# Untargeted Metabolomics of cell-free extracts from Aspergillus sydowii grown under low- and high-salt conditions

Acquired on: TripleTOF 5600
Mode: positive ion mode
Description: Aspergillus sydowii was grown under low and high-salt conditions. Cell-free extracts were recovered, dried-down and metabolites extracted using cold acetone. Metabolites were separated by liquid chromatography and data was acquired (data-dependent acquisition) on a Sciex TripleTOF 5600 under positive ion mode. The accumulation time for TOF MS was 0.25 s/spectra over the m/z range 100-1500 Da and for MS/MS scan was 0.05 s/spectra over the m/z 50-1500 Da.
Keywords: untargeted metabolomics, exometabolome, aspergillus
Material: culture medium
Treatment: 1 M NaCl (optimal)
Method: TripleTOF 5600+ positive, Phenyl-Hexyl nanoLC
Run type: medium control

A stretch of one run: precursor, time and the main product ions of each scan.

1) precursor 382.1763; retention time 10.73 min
70.067[10], 72.080[4], 86.102[4], 129.105[12], 182.086[6], 201.129[9], 258.012[11], 268.134[7], 269.120[11], 287.130[19], 310.112[4], 333.180[4], 349.148[4], 352.135[4], 352.157[6], 363.171[7], 364.083[4], 364.223[4], 371.665[15], 372.666[6], 373.192[10], 382.175[100]

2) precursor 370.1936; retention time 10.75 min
70.070[44], 72.081[45], 84.080[18], 86.063[23], 127.089[17], 129.101[100], 130.105[26], 142.099[22], 157.098[31], 162.061[39], 187.112[51], 188.115[21], 208.057[73], 226.121[28], 243.114[39], 249.148[34], 268.133[23], 272.172[25], 279.158[46], 313.172[22], 329.194[70], 334.189[23]

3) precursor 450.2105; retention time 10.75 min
86.059[9], 143.117[16], 171.078[11], 171.113[8], 187.065[8], 189.087[100], 244.098[13], 254.122[6], 272.122[7], 315.129[7], 322.152[6], 337.147[9], 337.661[14], 344.027[10], 347.145[13], 355.161[8], 371.166[23], 382.177[12], 394.165[10], 396.194[9], 414.236[18], 415.250[9]

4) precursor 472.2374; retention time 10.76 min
70.068[4], 155.081[8], 173.094[5], 187.113[11], 201.122[6], 205.084[6], 226.110[5], 244.129[15], 286.146[5], 302.135[100], 387.199[4], 408.664[7], 421.190[10], 444.194[7]

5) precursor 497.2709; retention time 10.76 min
70.066[4], 155.082[4], 169.097[4], 173.091[4], 226.119[9], 244.130[20], 245.141[4], 254.127[4], 254.152[9], 280.178[4], 283.144[8], 297.196[16], 312.173[4], 325.188[16], 339.165[5], 341.184[35], 354.215[22], 364.194[5], 382.213[50], 398.205[16], 479.261[5], 497.277[100]

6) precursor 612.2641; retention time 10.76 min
127.087[14], 155.054[7], 169.135[47], 187.078[20], 226.158[46], 254.164[28], 272.156[50], 284.087[15], 284.117[10], 323.101[14], 341.112[76], 341.206[11], 364.160[15], 366.206[26], 438.164[72], 438.220[12], 491.241[13], 509.224[100], 509.249[22], 537.212[23], 553.262[9], 594.248[10]

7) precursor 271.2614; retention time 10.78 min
103.076[2], 107.100[3], 116.068[2], 139.110[2], 145.121[4], 155.082[3], 183.048[31], 183.142[4], 188.985[3], 197.023[6], 201.062[10], 209.042[3], 211.062[3], 225.092[5], 229.097[41], 229.203[5], 229.220[12], 229.230[2], 253.115[9], 271.264[100]

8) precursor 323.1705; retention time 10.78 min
129.115[2], 145.031[2], 173.082[3], 177.054[19], 188.976[1], 205.103[1], 234.017[1], 235.027[1], 246.112[2], 263.144[2], 289.128[2], 301.100[1], 305.159[12], 305.173[3], 306.160[2], 323.172[100]

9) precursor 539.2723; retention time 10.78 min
70.067[8], 86.062[9], 115.053[8], 143.078[6], 171.074[7], 244.167[14], 286.141[14], 301.192[13], 357.156[7], 372.223[12], 383.196[100], 430.220[7], 437.713[8], 442.726[19], 443.228[10], 487.236[11], 501.260[24], 501.593[13], 521.269[7], 528.308[23]

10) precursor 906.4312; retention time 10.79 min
414.200[4], 493.242[9], 511.252[43], 568.271[5], 568.297[5], 681.296[4], 681.322[9], 703.340[5], 778.375[100], 827.886[5], 835.391[7], 906.426[66]

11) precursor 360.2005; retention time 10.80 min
102.091[21], 132.101[5], 243.151[23], 271.260[9], 343.229[5], 360.202[100]

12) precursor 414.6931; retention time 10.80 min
70.067[30], 124.040[24], 127.087[25], 141.065[25], 155.077[57], 159.073[51], 169.136[69], 187.073[79], 215.136[37], 217.122[65], 229.150[46], 244.125[44], 254.159[33], 256.126[96], 270.106[50], 274.138[100], 323.172[28], 339.147[27], 341.177[83], 369.084[24], 369.161[48], 383.205[31]

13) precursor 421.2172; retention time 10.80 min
70.066[19], 86.062[23], 155.079[16], 159.076[16], 169.105[17], 171.077[29], 187.071[40], 197.128[17], 274.107[16], 284.164[21], 285.169[22], 297.125[24], 301.142[21], 309.162[19], 330.202[17], 356.209[22], 356.727[18], 357.215[100], 366.176[19], 403.156[24], 403.236[16], 414.231[21]

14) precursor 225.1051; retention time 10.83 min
121.069[12], 123.003[57], 137.055[13], 147.044[8], 151.038[39], 155.069[11], 169.098[12], 179.024[17], 179.048[8], 179.065[17], 180.100[17], 183.096[28], 183.962[12], 183.993[7], 184.048[8], 197.080[29], 197.099[15], 197.123[7], 197.146[8], 207.023[6], 207.120[17], 209.033[100]

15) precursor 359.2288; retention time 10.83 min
86.097[30], 131.116[20], 183.114[16], 197.136[5], 214.156[17], 225.125[32], 228.128[16], 228.140[19], 229.126[18], 231.167[7], 242.153[100], 245.120[4], 246.148[30], 267.040[4], 271.265[11], 275.097[6], 340.157[7], 341.125[5], 341.206[10]

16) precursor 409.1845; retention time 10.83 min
120.078[12], 177.101[13], 205.099[100], 281.109[7]

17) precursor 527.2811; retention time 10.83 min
171.078[8], 187.108[28], 229.158[6], 244.129[10], 268.132[5], 339.165[4], 357.178[100], 371.197[9], 394.222[5], 399.225[12], 410.218[4], 412.217[7], 428.223[7], 499.228[4], 499.274[5]

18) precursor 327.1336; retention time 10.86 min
201.104[100], 327.132[31]

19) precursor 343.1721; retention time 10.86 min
70.068[44], 86.098[65], 120.079[38], 127.086[20], 157.094[19], 159.077[55], 173.099[40], 181.104[31], 185.130[56], 241.063[23], 270.050[19], 281.057[100], 285.049[19], 291.141[39], 297.097[58], 297.131[26], 298.071[45], 300.151[20], 316.146[21], 325.114[42], 334.164[28], 337.166[28]

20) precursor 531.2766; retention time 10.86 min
70.069[12], 129.103[17], 141.105[10], 157.105[8], 201.124[38], 228.142[8], 229.119[19], 229.131[9], 246.154[7], 252.167[10], 286.139[100], 318.139[7], 343.153[8], 354.184[10], 357.188[11], 357.215[40], 382.168[12], 385.207[47], 385.230[16], 456.248[30], 456.277[10], 531.272[51]

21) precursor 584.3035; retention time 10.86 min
244.131[17], 301.153[4], 311.172[4], 339.168[11], 414.201[100]

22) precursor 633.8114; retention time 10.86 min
171.076[18], 199.073[24], 217.080[20], 242.112[24], 245.077[35], 260.130[19], 271.091[24], 302.099[76], 345.141[38], 357.179[19], 373.139[22], 399.189[22], 436.225[16], 446.199[20], 447.743[55], 448.249[37], 497.290[23], 506.224[43], 554.305[100], 555.300[17], 614.236[22], 633.814[21]

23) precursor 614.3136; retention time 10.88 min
129.105[7], 155.082[10], 187.074[7], 227.106[15], 256.124[5], 284.121[15], 284.139[7], 302.141[100], 341.155[6], 355.217[5], 359.155[71], 383.199[7], 408.247[13], 410.254[5], 410.266[6], 430.207[5], 440.204[15], 456.239[6], 458.224[65], 511.245[33], 539.308[5], 557.232[33]

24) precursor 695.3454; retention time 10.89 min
187.112[12], 197.102[19], 214.133[15], 244.133[23], 268.133[24], 357.189[26], 436.213[10], 454.227[57], 454.241[33], 513.235[31], 517.253[10], 517.286[9], 517.758[9], 573.791[18], 602.305[22], 612.302[29], 624.313[12], 625.290[10], 669.329[20], 670.363[23], 686.349[17], 695.347[100]

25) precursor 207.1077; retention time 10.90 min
133.067[6], 149.021[3], 149.047[9], 160.962[10], 188.986[10], 189.174[3], 207.109[100]

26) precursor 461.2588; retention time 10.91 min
70.067[18], 86.099[45], 197.118[14], 215.140[29], 226.127[52], 229.157[100], 230.167[36], 243.140[37], 261.123[22], 265.159[16], 342.174[44], 357.268[15], 423.172[20], 446.756[17], 452.241[17], 453.225[25]

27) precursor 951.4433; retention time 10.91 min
357.181[7], 624.317[5], 794.368[6], 823.875[8], 872.417[100], 872.907[67], 942.432[9], 942.936[5]

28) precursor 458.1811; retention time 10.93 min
155.081[6], 197.128[4], 215.145[12], 261.124[5], 262.129[9], 272.161[24], 288.144[6], 365.096[10], 366.102[31], 422.163[100], 440.169[22]

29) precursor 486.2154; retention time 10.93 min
70.067[5], 155.080[6], 260.127[6], 282.095[6], 337.091[5], 351.133[4], 365.100[13], 366.100[32], 393.125[7], 415.144[6], 415.163[20], 422.162[100], 437.202[5], 440.169[7], 440.181[6], 468.173[15], 468.211[9], 468.241[9]

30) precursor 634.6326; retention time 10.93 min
70.066[33], 171.077[25], 211.109[11], 260.127[100], 268.126[18], 357.181[79], 426.201[14], 427.209[11], 475.725[22], 525.240[12], 560.760[26], 561.269[13], 589.273[15], 594.296[14], 609.293[19], 622.298[13], 624.277[12], 624.306[21], 625.302[14]

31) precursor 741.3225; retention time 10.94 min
171.075[2], 189.092[3], 229.100[2], 268.131[5], 286.144[17], 323.176[4], 341.031[2], 371.177[3], 380.199[5], 383.178[3], 399.176[3], 456.172[2], 456.197[11], 484.191[3], 496.260[2], 553.250[2], 567.257[2], 571.243[4], 571.272[8], 628.289[5], 723.315[2], 741.329[100]

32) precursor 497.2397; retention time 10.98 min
155.080[21], 169.139[13], 187.106[17], 198.081[14], 215.140[100], 226.077[14], 226.155[11], 241.105[12], 261.119[29], 261.135[29], 272.160[47], 272.177[12], 283.110[33], 295.101[19], 380.148[19], 439.210[10], 451.226[11], 479.173[8], 479.229[13], 479.241[11], 493.245[14], 497.236[17]

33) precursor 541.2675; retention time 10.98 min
129.103[22], 155.083[15], 169.134[24], 244.129[41], 257.134[18], 269.084[50], 274.143[17], 323.175[38], 328.199[29], 329.202[20], 341.181[71], 363.204[34], 363.705[37], 369.178[100], 380.195[21], 398.207[69], 414.236[17], 426.198[99], 442.242[25], 477.215[17], 509.237[25], 523.242[23]

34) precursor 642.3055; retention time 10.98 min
268.127[6], 286.175[16], 353.223[12], 381.215[14], 456.250[100], 567.279[5], 589.604[6]

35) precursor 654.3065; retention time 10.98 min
70.067[36], 244.136[33], 268.130[61], 311.174[36], 331.160[55], 339.178[34], 367.158[32], 370.185[39], 388.175[55], 396.205[54], 404.193[43], 441.188[34], 458.188[30], 483.737[34], 484.274[30], 511.229[31], 537.754[45], 569.284[33], 581.284[49], 598.279[100], 608.298[33], 629.301[61]

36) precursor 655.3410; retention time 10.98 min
155.079[6], 260.126[12], 283.139[8], 357.179[100], 368.231[10], 396.183[5], 396.218[6], 414.201[29], 414.231[5], 485.240[25], 566.297[8], 637.337[5], 655.344[53]

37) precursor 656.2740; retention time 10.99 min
155.082[4], 172.108[3], 226.118[2], 260.126[8], 261.133[5], 283.150[2], 299.167[3], 357.178[45], 358.182[46], 368.233[4], 369.236[7], 397.229[4], 414.204[13], 415.204[24], 426.192[2], 440.185[3], 470.272[2], 485.232[4], 486.241[16], 567.287[5], 638.349[3], 656.272[100]

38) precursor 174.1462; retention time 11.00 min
57.072[5], 74.063[17], 81.069[5], 85.069[4], 90.056[2], 97.029[2], 118.087[42], 123.120[46], 156.107[6], 174.149[100]

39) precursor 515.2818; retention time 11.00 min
155.082[22], 215.136[100], 226.114[9], 229.155[33], 247.113[33], 255.146[9], 272.160[90], 283.141[9], 286.179[22], 299.206[22], 301.151[16], 369.214[10], 371.233[9], 387.217[10], 401.187[50], 423.187[14], 427.167[14], 440.253[10], 479.270[21], 497.237[18], 497.261[21], 497.282[18]

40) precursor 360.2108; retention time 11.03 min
86.098[22], 183.115[7], 215.138[88], 219.117[4], 229.120[57], 229.220[4], 243.136[100], 247.140[18], 284.096[11], 342.112[14], 342.187[21], 360.209[23]

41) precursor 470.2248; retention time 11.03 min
168.171[4], 189.087[100], 244.129[6], 254.157[5], 391.116[6], 434.163[20], 434.183[9], 452.168[5]

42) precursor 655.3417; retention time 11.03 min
260.125[15], 357.179[100], 368.231[11], 396.208[5], 396.235[4], 414.202[30], 485.238[28], 637.349[6], 655.345[37]

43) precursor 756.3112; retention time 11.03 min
263.106[8], 300.121[7], 318.134[4], 320.128[6], 333.159[6], 379.169[5], 397.177[11], 407.156[6], 415.184[32], 416.187[40], 436.191[9], 439.211[5], 565.223[7], 584.268[6], 585.253[26], 585.291[6], 586.258[100], 648.271[19], 649.277[5], 696.282[6]

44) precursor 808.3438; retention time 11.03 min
226.121[5], 268.134[6], 333.160[11], 339.172[6], 373.177[33], 379.165[15], 396.192[6], 408.190[16], 436.185[61], 525.229[5], 533.217[5], 533.241[14], 543.247[27], 576.282[9], 586.268[4], 604.276[35], 640.297[100]

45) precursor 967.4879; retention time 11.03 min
187.108[26], 327.212[16], 355.202[22], 357.178[80], 370.171[20], 384.222[13], 412.223[11], 427.186[13], 455.265[21], 483.263[48], 485.236[11], 498.240[20], 509.273[12], 540.262[14], 540.297[10], 566.310[11], 583.328[32], 593.307[29], 611.320[100], 763.383[12], 839.442[42], 967.483[69]

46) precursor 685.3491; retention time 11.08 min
339.167[8], 345.181[12], 396.192[9], 453.249[5], 497.236[8], 515.248[100], 685.352[16]

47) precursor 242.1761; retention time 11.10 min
58.069[5], 81.072[6], 85.066[4], 112.078[23], 123.117[23], 140.144[13], 143.097[9], 145.054[7], 162.075[6], 165.902[4], 169.098[5], 171.128[62], 184.135[4], 193.141[12], 197.130[29], 202.108[65], 208.815[36], 209.148[10], 212.168[16], 224.085[5], 227.140[6], 242.178[100]

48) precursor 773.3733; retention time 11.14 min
171.076[19], 242.116[45], 260.132[8], 285.155[15], 313.150[29], 387.205[7], 388.186[98], 389.197[8], 396.194[7], 430.201[12], 440.213[7], 458.238[9], 495.218[7], 497.238[11], 515.260[9], 547.257[9], 616.287[8], 644.315[8], 701.334[9], 727.335[10], 755.376[8], 773.379[100]

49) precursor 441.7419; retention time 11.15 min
70.067[8], 143.119[6], 155.083[11], 169.132[21], 171.111[5], 173.092[25], 187.111[7], 197.130[22], 244.131[8], 254.153[23], 268.166[19], 272.162[100], 299.172[6], 329.182[55], 339.239[43], 341.194[5], 343.205[4], 355.175[7], 367.237[34], 371.157[5], 410.153[5], 412.212[4]

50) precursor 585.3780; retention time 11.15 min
229.156[27], 286.176[5], 399.226[100], 585.379[41]

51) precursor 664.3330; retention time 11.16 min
171.073[10], 173.092[27], 189.086[100], 300.126[13], 371.146[9], 396.188[25], 456.211[8], 460.197[10], 468.177[8], 485.179[14], 551.283[9], 554.272[9], 556.278[9], 557.247[11], 558.273[14], 585.317[9], 600.241[10], 606.766[11], 639.364[9], 646.353[12], 655.371[10], 664.332[11]

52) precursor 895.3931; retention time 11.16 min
268.141[2], 286.138[8], 343.157[2], 422.198[1], 456.192[3], 477.260[3], 496.221[2], 535.235[1], 553.245[10], 553.273[3], 571.256[4], 571.275[2], 592.264[3], 610.269[23], 628.269[2], 689.325[2], 707.317[4], 741.326[11], 838.338[1], 838.362[2], 838.405[3], 895.406[100]

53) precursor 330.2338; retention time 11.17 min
72.085[2], 86.098[9], 98.987[3], 106.049[2], 123.111[4], 141.067[2], 143.123[2], 168.170[1], 185.166[25], 187.010[2], 213.162[21], 225.124[2], 227.983[7], 231.170[5], 240.020[2], 257.058[2], 284.047[3], 285.051[5], 312.030[2], 312.150[2], 312.169[2], 330.230[100]

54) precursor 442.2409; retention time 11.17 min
70.066[7], 155.085[8], 169.134[26], 173.091[11], 197.131[23], 226.162[7], 254.153[23], 268.165[10], 272.162[100], 329.185[51], 337.161[4], 339.239[49], 367.236[40]

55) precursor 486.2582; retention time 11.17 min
155.086[17], 159.083[12], 187.109[11], 226.125[12], 227.102[12], 227.140[25], 229.159[18], 259.117[100], 260.116[75], 302.148[16], 316.168[23], 340.171[15], 352.049[11], 366.109[26], 397.192[12], 401.205[13], 422.170[24], 442.208[10], 442.250[10], 468.179[23], 468.220[19], 468.241[28]

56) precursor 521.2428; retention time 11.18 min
147.067[5], 261.124[100], 281.048[7], 282.063[5], 283.047[11], 295.107[6], 328.966[7], 422.195[5], 422.212[7]

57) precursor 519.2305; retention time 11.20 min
147.065[9], 221.081[6], 223.065[3], 227.137[6], 244.117[3], 259.119[31], 281.050[59], 283.105[3], 293.101[6], 326.971[18], 341.020[10], 394.163[3], 394.203[11], 415.041[23], 455.201[3], 460.179[4], 473.188[9], 473.228[3], 501.213[7], 501.243[2], 503.130[4], 519.230[100]

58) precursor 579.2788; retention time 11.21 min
159.089[28], 227.140[29], 260.125[37], 268.127[26], 294.168[25], 295.114[56], 317.052[30], 336.159[52], 353.130[41], 393.223[63], 419.199[45], 436.218[46], 465.220[26], 480.183[75], 485.254[48], 485.734[35], 486.242[54], 491.208[49], 515.292[39], 521.232[100], 561.242[40], 571.317[29]

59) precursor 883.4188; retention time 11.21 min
173.099[24], 285.152[5], 355.168[17], 388.175[18], 428.161[13], 430.239[25], 495.216[27], 541.240[100], 543.254[21], 582.215[22], 582.275[15], 610.273[23], 683.338[52], 685.363[24], 711.325[90], 711.349[12], 711.371[16], 713.299[62], 713.326[98], 713.380[25]

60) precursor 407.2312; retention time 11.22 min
84.081[6], 86.099[7], 129.103[42], 173.089[12], 181.101[14], 187.145[6], 196.142[7], 227.141[32], 242.177[12], 242.188[13], 245.184[6], 279.164[9], 294.191[11], 323.201[100], 343.230[8], 353.184[10], 353.210[9], 361.078[10], 371.207[22], 371.227[45], 389.233[14], 389.257[9]
